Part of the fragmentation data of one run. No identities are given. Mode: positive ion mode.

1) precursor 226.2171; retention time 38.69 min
209.209 | 2
208.194 | 100
199.093 | 6
194.246 | 8
190.133 | 10
182.957 | 3
182.189 | 10
180.133 | 25
169.050 | 16
167.197 | 20
166.055 | 37
154.919 | 10
150.050 | 6
147.117 | 8
139.994 | 3
121.117 | 4
106.057 | 5
85.965 | 47

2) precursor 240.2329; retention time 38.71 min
223.271 | 10
222.253 | 100
210.184 | 14
209.216 | 8
198.854 | 12
195.210 | 14
182.055 | 5
181.213 | 44
177.192 | 19
170.185 | 5
169.148 | 12
133.072 | 13
112.037 | 5
89.096 | 35
86.120 | 30

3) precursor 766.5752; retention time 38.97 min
749.653 | 10
736.661 | 3
735.288 | 2
726.292 | 3
723.130 | 2
711.550 | 4
708.868 | 5
707.671 | 61
706.697 | 8
701.657 | 3
682.203 | 4
679.705 | 2
671.792 | 3
668.690 | 10
643.775 | 2
625.695 | 23
615.903 | 5
596.567 | 3
591.135 | 4
583.755 | 6
573.294 | 5
569.612 | 3
526.451 | 17
480.435 | 6
421.460 | 3
345.103 | 3
183.970 | 100

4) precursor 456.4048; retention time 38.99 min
439.403 | 12
438.503 | 21
425.468 | 2
420.493 | 3
412.298 | 8
410.483 | 4
400.442 | 13
399.382 | 3
396.345 | 6
371.328 | 5
367.357 | 3
353.274 | 2
316.670 | 2
313.230 | 2
295.297 | 3
283.316 | 8
272.298 | 2
218.250 | 4
175.134 | 3
174.097 | 100
158.160 | 2
156.134 | 3
142.046 | 60
123.094 | 3

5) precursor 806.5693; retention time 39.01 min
789.827 | 9
789.158 | 5
788.474 | 6
756.625 | 2
748.711 | 17
747.624 | 100
746.882 | 3
736.719 | 4
721.330 | 3
720.596 | 4
719.559 | 7
712.710 | 3
708.638 | 2
705.988 | 3
673.904 | 3
670.024 | 3
651.973 | 2
624.741 | 4
623.659 | 16
524.496 | 3
521.477 | 3
504.467 | 3
502.329 | 3
471.559 | 2
470.357 | 4
421.951 | 3
183.967 | 33

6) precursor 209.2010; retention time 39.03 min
191.225 | 100
181.219 | 9
168.858 | 4
168.075 | 6
167.136 | 20
164.943 | 6
163.136 | 23
153.155 | 19
150.920 | 19
148.965 | 8
70.963 | 3

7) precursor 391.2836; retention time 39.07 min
373.380 | 4
279.158 | 93
277.874 | 2
261.170 | 12
166.986 | 21
148.958 | 100
113.104 | 24

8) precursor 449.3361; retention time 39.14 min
433.193 | 6
432.484 | 18
431.440 | 100
413.363 | 8
409.062 | 3
407.395 | 6
403.986 | 3
393.267 | 12
391.271 | 5
389.915 | 11
389.117 | 25
386.816 | 7
385.980 | 3
371.433 | 3
367.291 | 8
365.052 | 5
362.004 | 4
359.441 | 11
355.249 | 4
348.424 | 3
339.136 | 2
331.709 | 3
317.300 | 3
315.363 | 3
309.364 | 4
291.157 | 9
288.299 | 7
277.296 | 3
273.175 | 3
269.230 | 2
261.195 | 3
239.180 | 4
174.107 | 5
148.986 | 3
121.097 | 3
99.021 | 2

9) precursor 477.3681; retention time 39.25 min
469.194 | 49
460.471 | 100
458.697 | 45
450.751 | 23
449.436 | 21
445.238 | 26
442.478 | 30
441.436 | 65
435.249 | 15
431.441 | 7
419.456 | 20
417.337 | 34
416.731 | 18
415.494 | 12
413.497 | 7
407.096 | 7
406.306 | 28
403.183 | 18
400.264 | 10
394.002 | 22
393.387 | 9
390.116 | 17
389.093 | 13
377.421 | 14
361.302 | 14
356.845 | 12
354.832 | 8
347.268 | 13
346.093 | 13
338.149 | 6
313.346 | 6
291.275 | 8
279.221 | 9
266.221 | 11
195.021 | 6
179.960 | 6

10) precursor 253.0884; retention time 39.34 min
235.218 | 100
223.157 | 8
217.236 | 26
211.170 | 21
207.187 | 12
197.177 | 2
195.091 | 13
193.105 | 30
189.160 | 14
184.973 | 8
137.017 | 23
119.128 | 4

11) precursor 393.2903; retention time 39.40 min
385.385 | 4
384.652 | 14
375.329 | 100
372.139 | 6
365.359 | 4
357.312 | 13
351.989 | 2
349.295 | 4
335.213 | 6
334.078 | 5
333.228 | 26
309.269 | 2
295.260 | 8
287.213 | 5
284.860 | 3
281.250 | 21
280.118 | 37
269.097 | 5
263.260 | 15
262.112 | 10
251.185 | 5
239.233 | 9
187.148 | 3
175.095 | 2
169.115 | 5
155.037 | 14
150.992 | 13
150.000 | 21
149.048 | 19
137.163 | 7
133.068 | 3
123.041 | 5
115.149 | 6
113.134 | 3
71.057 | 5

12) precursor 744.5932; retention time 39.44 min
727.648 | 11
726.637 | 9
678.928 | 2
659.342 | 3
647.751 | 3
646.682 | 6
608.627 | 2
603.625 | 30
504.565 | 4
480.495 | 3
463.330 | 3
185.027 | 4
184.009 | 100

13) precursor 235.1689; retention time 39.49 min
218.109 | 7
203.173 | 3
199.161 | 7
193.160 | 9
179.094 | 11
175.838 | 3
140.101 | 3
131.061 | 3
118.122 | 100
96.030 | 3

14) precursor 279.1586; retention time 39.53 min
261.306 | 20
247.268 | 2
243.282 | 5
237.174 | 2
205.130 | 100
203.957 | 3
181.042 | 2
167.111 | 41
149.069 | 19

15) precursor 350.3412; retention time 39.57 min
333.258 | 12
332.347 | 100
308.309 | 17
305.197 | 15
293.202 | 9
292.039 | 8
286.826 | 4
276.271 | 7
275.265 | 15
265.089 | 16
262.073 | 8
225.268 | 8
222.202 | 5
206.013 | 5
204.181 | 6
202.185 | 16
154.197 | 15
149.054 | 10
112.114 | 16
102.098 | 13
86.116 | 22

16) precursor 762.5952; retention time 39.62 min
754.643 | 2
753.922 | 6
745.716 | 16
744.674 | 6
731.427 | 3
730.681 | 2
719.374 | 3
707.500 | 2
705.656 | 3
704.552 | 3
681.707 | 2
676.615 | 2
675.183 | 3
665.586 | 3
647.686 | 2
643.820 | 3
638.706 | 7
621.721 | 6
595.790 | 5
577.643 | 47
524.448 | 5
507.286 | 3
496.028 | 3
427.271 | 3
386.067 | 2
284.138 | 2
186.013 | 3
185.007 | 15
183.966 | 100

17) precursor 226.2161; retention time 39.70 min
209.263 | 34
185.009 | 16
167.088 | 33
166.013 | 100
138.097 | 19
125.091 | 8
122.069 | 12
71.998 | 25

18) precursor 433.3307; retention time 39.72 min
424.484 | 27
417.430 | 11
416.311 | 58
415.366 | 54
389.199 | 8
388.236 | 6
379.194 | 6
375.383 | 22
374.373 | 15
373.169 | 21
361.298 | 6
349.056 | 7
345.117 | 23
335.774 | 7
322.943 | 69
320.972 | 55
318.945 | 12
317.215 | 9
307.263 | 75
293.121 | 100
289.140 | 46
288.255 | 14
279.195 | 29
276.226 | 7
275.119 | 32
244.289 | 7
213.000 | 5
210.813 | 9
166.940 | 12
148.949 | 22
142.050 | 5
141.059 | 40
127.105 | 50
109.020 | 5
99.105 | 17
83.088 | 18

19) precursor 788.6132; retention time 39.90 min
771.571 | 3
770.561 | 6
758.299 | 2
744.710 | 4
730.780 | 4
729.665 | 43
728.726 | 3
701.829 | 3
647.814 | 6
603.694 | 71
481.450 | 2
425.929 | 3
185.086 | 6
184.038 | 100

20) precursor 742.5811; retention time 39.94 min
725.786 | 4
724.997 | 7
711.285 | 7
706.689 | 3
684.586 | 5
683.632 | 14
681.888 | 3
673.058 | 3
657.273 | 2
627.707 | 6
601.671 | 4
584.521 | 2
573.857 | 2
555.423 | 4
538.369 | 4
486.407 | 2
485.725 | 6
480.498 | 4
183.988 | 100

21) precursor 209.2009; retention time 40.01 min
191.165 | 100
190.243 | 6
173.088 | 21
168.997 | 10
167.903 | 23
167.077 | 63
166.084 | 11
153.050 | 25
150.996 | 7
148.942 | 28
139.073 | 11
123.088 | 10

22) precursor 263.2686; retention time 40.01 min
251.180 | 3
222.111 | 3
215.936 | 3
179.232 | 3
143.024 | 3
132.138 | 100
128.953 | 4
104.992 | 13

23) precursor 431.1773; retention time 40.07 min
431.178 | 74
422.447 | 7
415.985 | 5
414.460 | 25
413.435 | 45
395.175 | 7
390.217 | 5
389.033 | 4
388.285 | 5
375.318 | 14
373.110 | 13
371.171 | 14
346.898 | 6
343.125 | 22
320.910 | 79
319.025 | 33
312.300 | 31
311.328 | 100
307.219 | 28
305.265 | 6
291.184 | 27
289.135 | 41
277.253 | 5
275.247 | 13
273.133 | 18
247.252 | 4
233.221 | 6
209.043 | 9
151.068 | 6
148.971 | 11
141.170 | 29
139.034 | 9
125.038 | 80
99.012 | 14
85.089 | 8
83.109 | 5

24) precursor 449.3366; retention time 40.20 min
440.958 | 6
438.740 | 4
433.285 | 9
431.374 | 100
417.266 | 5
407.428 | 11
404.777 | 3
393.331 | 17
391.453 | 3
390.424 | 3
389.185 | 11
368.052 | 3
365.142 | 15
363.728 | 7
361.389 | 2
356.662 | 10
350.121 | 2
348.302 | 4
335.407 | 2
319.283 | 2
316.169 | 5
309.329 | 10
290.288 | 7
267.047 | 3
245.307 | 4
239.129 | 5
221.157 | 5
205.107 | 3
182.919 | 2
175.153 | 4
166.912 | 3
162.072 | 3
141.177 | 6

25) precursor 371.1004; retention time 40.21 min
355.069 | 15
311.293 | 11
299.061 | 10
285.010 | 100
281.051 | 13
268.264 | 9
266.998 | 34
262.949 | 3
256.144 | 3
237.224 | 3
235.981 | 3
222.872 | 4
195.036 | 16
168.128 | 3
163.086 | 3
138.992 | 4
116.967 | 6
106.086 | 4
105.875 | 3

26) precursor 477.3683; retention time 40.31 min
468.653 | 6
461.415 | 15
460.469 | 80
459.560 | 100
447.463 | 8
446.416 | 9
445.785 | 6
441.487 | 20
433.403 | 5
432.187 | 3
421.381 | 8
420.435 | 9
417.473 | 32
415.426 | 3
411.917 | 4
401.287 | 4
395.314 | 3
393.423 | 3
392.251 | 4
383.009 | 5
377.986 | 5
375.287 | 4
369.830 | 12
363.367 | 6
355.285 | 6
329.210 | 3
326.005 | 12
301.199 | 12
282.052 | 3
251.309 | 4
242.232 | 3
207.259 | 7
201.113 | 5
183.168 | 2
151.101 | 4
128.987 | 8

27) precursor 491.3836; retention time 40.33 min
483.785 | 3
482.768 | 4
475.411 | 14
474.399 | 14
473.457 | 100
472.405 | 14
466.062 | 2
456.388 | 8
455.376 | 21
453.221 | 5
447.759 | 13
435.225 | 3
433.337 | 6
432.065 | 4
431.057 | 17
427.411 | 5
417.426 | 3
406.195 | 7
395.346 | 3
379.270 | 6
373.242 | 3
363.392 | 4
345.221 | 3
335.307 | 4
318.114 | 9
297.148 | 3
295.264 | 3
270.308 | 20
265.274 | 3
226.032 | 4
224.819 | 8
210.185 | 7
193.183 | 3
191.196 | 5
173.002 | 3
120.970 | 5

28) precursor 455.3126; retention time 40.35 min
438.365 | 64
437.391 | 100
423.464 | 11
420.125 | 7
419.446 | 22
413.486 | 14
411.883 | 18
410.215 | 9
409.257 | 32
398.347 | 8
397.379 | 17
395.304 | 48
394.044 | 9
381.332 | 39
367.948 | 7
355.303 | 6
350.771 | 9
345.133 | 15
341.424 | 12
335.208 | 24
331.132 | 20
329.297 | 59
316.285 | 6
315.265 | 76
313.197 | 15
306.926 | 23
306.036 | 7
297.026 | 6
287.275 | 8
283.137 | 7
267.113 | 11
209.102 | 9
207.140 | 8
179.106 | 6
113.865 | 7
109.032 | 9

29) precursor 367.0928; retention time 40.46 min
360.930 | 3
349.382 | 98
348.415 | 7
340.175 | 22
339.253 | 11
337.278 | 3
321.381 | 5
311.222 | 52
309.135 | 100
307.263 | 16
296.310 | 3
289.998 | 5
283.701 | 7
281.118 | 7
267.325 | 7
261.251 | 4
255.183 | 6
251.262 | 2
203.261 | 4
195.201 | 6
187.204 | 5
185.001 | 5
161.096 | 2
145.110 | 2
129.035 | 2
125.109 | 2
121.097 | 3
109.117 | 3

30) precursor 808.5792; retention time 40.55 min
791.643 | 2
790.677 | 3
782.281 | 2
764.743 | 4
750.689 | 21
749.679 | 100
748.859 | 11
710.711 | 2
639.238 | 4
626.924 | 4
625.737 | 15
623.674 | 22
597.520 | 2
184.067 | 32

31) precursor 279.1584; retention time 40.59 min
262.089 | 2
261.267 | 28
237.194 | 5
219.131 | 13
205.074 | 100
203.950 | 4
201.046 | 4
166.977 | 28
165.091 | 7
148.940 | 39
135.042 | 6

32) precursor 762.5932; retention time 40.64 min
748.527 | 2
746.702 | 2
745.714 | 7
744.816 | 6
738.301 | 2
719.545 | 3
708.100 | 4
704.764 | 3
703.630 | 8
702.083 | 4
668.575 | 6
665.027 | 6
656.770 | 3
623.279 | 3
577.626 | 37
524.323 | 3
481.293 | 3
478.301 | 3
397.442 | 3
385.334 | 2
186.023 | 11
185.065 | 23
183.985 | 100

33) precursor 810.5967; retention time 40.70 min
801.591 | 4
793.662 | 12
769.016 | 2
766.917 | 4
753.436 | 4
752.554 | 10
751.610 | 100
750.710 | 20
746.169 | 2
731.228 | 2
725.687 | 11
713.648 | 3
694.605 | 3
685.593 | 2
643.673 | 2
627.646 | 16
626.606 | 6
625.664 | 14
524.476 | 5
503.107 | 2
449.730 | 2
391.856 | 2
319.246 | 2
207.854 | 6
183.933 | 45

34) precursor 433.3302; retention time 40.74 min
425.240 | 3
416.347 | 8
415.409 | 12
401.403 | 2
373.259 | 3
322.957 | 6
321.000 | 12
307.216 | 44
303.256 | 3
293.157 | 100
289.111 | 63
288.022 | 6
275.052 | 89
211.047 | 2
167.012 | 2
148.994 | 11
141.032 | 87
127.031 | 80
99.099 | 28
85.079 | 63
83.094 | 5

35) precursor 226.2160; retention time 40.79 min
209.187 | 36
208.160 | 70
198.125 | 40
191.110 | 26
184.873 | 12
169.194 | 38
167.086 | 44
166.087 | 100
155.125 | 18
145.008 | 9
136.038 | 14

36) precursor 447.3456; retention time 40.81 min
439.355 | 8
430.980 | 71
424.109 | 4
418.039 | 2
403.367 | 6
391.266 | 2
389.155 | 11
373.273 | 2
360.885 | 4
357.127 | 2
353.213 | 3
350.916 | 5
335.388 | 4
319.213 | 6
315.310 | 4
307.280 | 55
305.215 | 20
301.238 | 3
291.300 | 3
289.160 | 100
257.267 | 4
238.999 | 3
235.177 | 4
217.253 | 3
184.212 | 4
183.196 | 2
163.104 | 3
148.941 | 6
141.014 | 72
137.971 | 3
125.073 | 3
99.084 | 5

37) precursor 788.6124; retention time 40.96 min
779.357 | 3
771.651 | 6
770.717 | 6
730.713 | 17
729.608 | 79
690.545 | 3
647.651 | 3
629.747 | 2
605.591 | 4
603.610 | 99
524.409 | 5
504.546 | 2
184.984 | 8
184.003 | 100

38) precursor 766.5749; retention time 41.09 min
749.616 | 21
748.605 | 5
742.306 | 3
734.009 | 2
730.629 | 2
723.764 | 3
722.963 | 3
708.711 | 5
707.604 | 45
706.611 | 5
696.300 | 2
681.365 | 2
668.726 | 3
644.485 | 2
628.830 | 3
625.715 | 20
583.652 | 6
526.391 | 10
483.729 | 2
291.173 | 3
273.247 | 3
183.979 | 100

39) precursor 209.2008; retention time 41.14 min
192.099 | 5
191.165 | 100
177.130 | 13
168.023 | 15
167.104 | 36
164.971 | 7
163.092 | 6
151.029 | 18
149.040 | 85
100.067 | 35
97.123 | 5

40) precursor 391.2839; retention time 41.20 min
373.443 | 6
279.170 | 83
261.053 | 12
166.961 | 20
148.981 | 100
113.057 | 21

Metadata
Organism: Papio anubis
Mass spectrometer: LTQ Orbitrap Velos (Thermo Scientific)
Material: fetal cardiac tissue
Study: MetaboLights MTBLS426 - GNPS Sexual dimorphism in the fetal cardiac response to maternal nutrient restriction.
